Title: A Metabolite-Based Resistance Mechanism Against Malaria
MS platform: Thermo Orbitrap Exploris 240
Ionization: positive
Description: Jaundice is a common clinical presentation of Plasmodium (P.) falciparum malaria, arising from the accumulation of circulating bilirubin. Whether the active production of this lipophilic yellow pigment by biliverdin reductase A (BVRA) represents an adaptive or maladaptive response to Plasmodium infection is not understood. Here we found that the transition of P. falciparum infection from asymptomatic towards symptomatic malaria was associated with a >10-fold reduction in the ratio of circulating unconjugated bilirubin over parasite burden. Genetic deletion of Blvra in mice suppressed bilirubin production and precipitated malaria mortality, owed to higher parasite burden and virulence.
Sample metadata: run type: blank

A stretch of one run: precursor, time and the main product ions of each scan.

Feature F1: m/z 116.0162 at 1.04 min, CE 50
70.065(1.00)
116.016(0.98)
60.044(0.19)
78.049(0.13)
90.010(0.11)

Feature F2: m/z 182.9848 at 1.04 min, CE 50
94.614(1.00)
44.195(0.96)
55.241(0.95)
44.607(0.86)
56.496(0.84)
95.445(0.84)
54.450(0.79)

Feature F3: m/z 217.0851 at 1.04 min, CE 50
91.831(1.00)
156.796(0.97)
77.965(0.97)
68.793(0.91)
70.163(0.87)
68.721(0.86)

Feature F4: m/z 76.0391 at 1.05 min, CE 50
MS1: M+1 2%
76.039(1.00)
52.370(0.20)

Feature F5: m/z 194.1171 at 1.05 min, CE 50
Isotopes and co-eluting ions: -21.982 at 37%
135.044(1.00)
194.118(0.63)
107.049(0.22)
58.065(0.16)
51.050(0.11)

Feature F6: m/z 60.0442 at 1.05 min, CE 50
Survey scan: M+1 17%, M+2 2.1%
60.044(1.00)
43.018(0.34)
42.034(0.02)

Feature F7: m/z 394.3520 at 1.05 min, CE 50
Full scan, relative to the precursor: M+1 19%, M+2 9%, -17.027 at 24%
82.790(1.00)
86.507(0.79)
94.535(0.76)
188.998(0.73)
87.479(0.70)
68.308(0.69)

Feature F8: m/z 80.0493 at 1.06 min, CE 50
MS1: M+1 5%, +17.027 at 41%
80.049(1.00)
49.570(0.01)

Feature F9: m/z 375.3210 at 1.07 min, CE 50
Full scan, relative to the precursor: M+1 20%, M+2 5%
327.634(1.00)
83.418(0.99)
94.729(0.98)
93.988(0.97)
74.033(0.89)
121.930(0.88)

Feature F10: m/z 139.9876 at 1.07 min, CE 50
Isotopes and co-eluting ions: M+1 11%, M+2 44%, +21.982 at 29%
116.972(1.00)
98.961(0.60)
68.434(0.40)
132.036(0.40)
43.862(0.38)

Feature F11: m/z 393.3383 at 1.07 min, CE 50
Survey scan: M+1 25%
322.254(1.00)
228.416(0.17)
71.376(0.16)
178.575(0.14)
270.204(0.14)
54.850(0.14)

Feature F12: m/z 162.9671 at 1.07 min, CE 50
63.957(1.00)
47.653(0.98)
92.726(0.97)
69.623(0.97)
136.532(0.94)
50.722(0.91)
42.673(0.90)
50.173(0.88)

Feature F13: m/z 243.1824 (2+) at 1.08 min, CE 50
102.091(1.00)
96.726(0.48)
171.717(0.48)
193.310(0.44)
168.063(0.43)
275.929(0.42)
72.672(0.41)
359.586(0.38)

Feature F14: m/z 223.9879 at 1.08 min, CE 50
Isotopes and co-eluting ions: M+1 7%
134.811(1.00)
90.327(0.92)

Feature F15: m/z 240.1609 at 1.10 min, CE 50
89.060(1.00)
172.010(0.55)
100.870(0.48)
223.110(0.44)
91.961(0.43)

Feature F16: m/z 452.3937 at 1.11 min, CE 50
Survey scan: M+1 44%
87.514(1.00)
88.789(0.96)
141.723(0.95)
439.003(0.91)
95.109(0.90)
92.271(0.90)
429.712(0.86)

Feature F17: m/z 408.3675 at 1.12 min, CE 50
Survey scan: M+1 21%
59.773(1.00)
181.165(0.97)
50.104(0.95)

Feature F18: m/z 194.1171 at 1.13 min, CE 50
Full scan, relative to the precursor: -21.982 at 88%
135.044(1.00)
194.117(0.65)
107.049(0.26)
58.065(0.25)
171.212(0.18)

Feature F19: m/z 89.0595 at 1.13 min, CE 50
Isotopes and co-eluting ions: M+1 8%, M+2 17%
65.785(1.00)

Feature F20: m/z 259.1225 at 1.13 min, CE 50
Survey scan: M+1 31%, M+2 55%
167.074(1.00)
259.123(0.41)
97.987(0.36)
133.097(0.36)
95.921(0.35)
76.054(0.34)
163.055(0.32)

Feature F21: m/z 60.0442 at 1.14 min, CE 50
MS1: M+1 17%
60.044(1.00)
43.018(0.34)
42.034(0.01)

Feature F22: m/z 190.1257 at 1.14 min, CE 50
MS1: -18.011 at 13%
117.108(1.00)
94.377(0.95)
90.501(0.93)
97.040(0.90)
54.394(0.89)
52.347(0.88)
146.915(0.88)
78.216(0.85)

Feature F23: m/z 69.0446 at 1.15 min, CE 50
69.045(1.00)
40.725(0.16)

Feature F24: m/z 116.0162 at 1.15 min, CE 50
116.016(1.00)
70.065(0.50)
72.081(0.16)
60.044(0.16)
62.928(0.13)

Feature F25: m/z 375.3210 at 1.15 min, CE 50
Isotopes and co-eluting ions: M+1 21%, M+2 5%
55.273(1.00)
238.831(1.00)
175.583(0.96)
145.359(0.91)
101.927(0.89)
110.263(0.89)
159.430(0.83)

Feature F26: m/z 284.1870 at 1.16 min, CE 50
162.485(1.00)
50.720(0.99)
57.415(0.93)
131.238(0.88)
108.952(0.77)

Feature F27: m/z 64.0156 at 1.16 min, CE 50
44.946(1.00)

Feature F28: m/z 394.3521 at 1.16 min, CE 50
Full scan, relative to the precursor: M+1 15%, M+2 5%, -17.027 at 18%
394.346(1.00)
323.254(0.73)
134.096(0.59)
67.911(0.50)

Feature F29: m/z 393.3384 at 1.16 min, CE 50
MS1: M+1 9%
322.253(1.00)
296.760(0.18)
188.876(0.15)
250.157(0.15)

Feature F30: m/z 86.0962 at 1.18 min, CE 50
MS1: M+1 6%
86.096(1.00)
62.982(0.50)

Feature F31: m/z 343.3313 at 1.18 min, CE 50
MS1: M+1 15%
127.735(1.00)
52.782(0.94)
285.495(0.92)
310.328(0.88)
195.442(0.86)
275.747(0.85)
79.823(0.82)
79.672(0.79)
59.700(0.78)
128.015(0.77)
72.611(0.75)

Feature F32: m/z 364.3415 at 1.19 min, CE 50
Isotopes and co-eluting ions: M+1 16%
96.598(1.00)
189.487(0.97)
69.492(0.95)

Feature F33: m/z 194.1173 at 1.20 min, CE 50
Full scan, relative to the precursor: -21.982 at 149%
135.044(1.00)
194.118(0.60)
165.162(0.57)
69.054(0.43)

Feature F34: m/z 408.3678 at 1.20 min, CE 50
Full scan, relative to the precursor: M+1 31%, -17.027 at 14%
177.396(1.00)
316.751(0.83)
148.236(0.78)
290.493(0.78)
151.180(0.78)
60.714(0.76)
337.141(0.76)
222.444(0.68)

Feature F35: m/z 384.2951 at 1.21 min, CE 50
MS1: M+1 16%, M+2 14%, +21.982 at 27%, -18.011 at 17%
147.286(1.00)
93.804(1.00)
59.049(0.97)
52.377(0.95)
60.404(0.87)
106.773(0.79)
81.045(0.78)

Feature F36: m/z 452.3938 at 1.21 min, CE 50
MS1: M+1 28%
89.060(1.00)
220.040(0.76)
258.153(0.76)
68.016(0.63)
398.123(0.62)

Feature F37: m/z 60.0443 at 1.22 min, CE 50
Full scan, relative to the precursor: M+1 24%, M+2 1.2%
60.044(1.00)
43.018(0.37)
42.034(0.01)

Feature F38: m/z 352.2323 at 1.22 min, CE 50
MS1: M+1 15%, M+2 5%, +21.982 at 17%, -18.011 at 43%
264.824(1.00)
182.950(0.89)
114.646(0.88)

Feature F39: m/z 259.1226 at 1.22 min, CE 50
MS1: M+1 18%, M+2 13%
167.073(1.00)
121.065(0.32)
55.070(0.31)
76.690(0.27)

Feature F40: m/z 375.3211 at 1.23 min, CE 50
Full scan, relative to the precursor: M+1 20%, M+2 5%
368.622(1.00)
314.612(0.88)
160.467(0.85)
96.954(0.83)
156.152(0.80)

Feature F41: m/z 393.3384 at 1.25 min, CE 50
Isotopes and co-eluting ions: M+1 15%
322.252(1.00)
251.168(0.21)
250.158(0.20)
206.924(0.18)
126.073(0.18)
135.001(0.15)

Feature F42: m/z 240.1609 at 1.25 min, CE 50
165.253(1.00)
96.769(0.93)
54.621(0.84)
55.069(0.84)
111.991(0.82)
52.189(0.79)
112.738(0.77)

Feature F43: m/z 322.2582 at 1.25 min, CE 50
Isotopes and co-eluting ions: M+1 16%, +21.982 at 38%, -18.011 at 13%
136.322(1.00)
146.145(0.90)
58.390(0.88)
55.162(0.84)

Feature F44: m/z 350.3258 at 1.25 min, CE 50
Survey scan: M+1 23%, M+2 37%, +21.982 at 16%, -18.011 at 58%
106.318(1.00)
134.717(0.88)
52.035(0.86)
92.997(0.85)
266.848(0.80)

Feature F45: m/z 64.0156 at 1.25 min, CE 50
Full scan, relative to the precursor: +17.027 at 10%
42.792(1.00)
51.987(0.92)
42.642(0.79)
43.083(0.78)

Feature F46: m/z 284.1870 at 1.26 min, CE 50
176.140(1.00)
274.084(0.88)
88.060(0.86)
135.101(0.80)

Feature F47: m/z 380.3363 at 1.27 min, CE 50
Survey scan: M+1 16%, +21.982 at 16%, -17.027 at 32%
129.326(1.00)
66.311(0.96)
127.987(0.95)
53.242(0.92)
160.406(0.89)
55.623(0.88)
61.664(0.83)

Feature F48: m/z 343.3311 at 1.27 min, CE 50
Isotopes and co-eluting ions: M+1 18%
107.098(1.00)
307.195(0.97)
228.222(0.95)
192.809(0.84)

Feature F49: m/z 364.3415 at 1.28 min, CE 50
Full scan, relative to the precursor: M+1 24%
77.760(1.00)
58.792(0.87)
56.586(0.83)
56.629(0.77)
170.557(0.77)
55.865(0.75)

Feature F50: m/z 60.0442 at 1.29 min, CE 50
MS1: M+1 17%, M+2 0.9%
60.044(1.00)
43.018(0.32)
42.034(0.01)

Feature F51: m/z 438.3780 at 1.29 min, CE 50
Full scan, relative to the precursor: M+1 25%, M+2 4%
89.060(1.00)
133.086(0.46)
52.525(0.43)
57.631(0.41)
59.370(0.39)
56.623(0.39)
83.222(0.37)
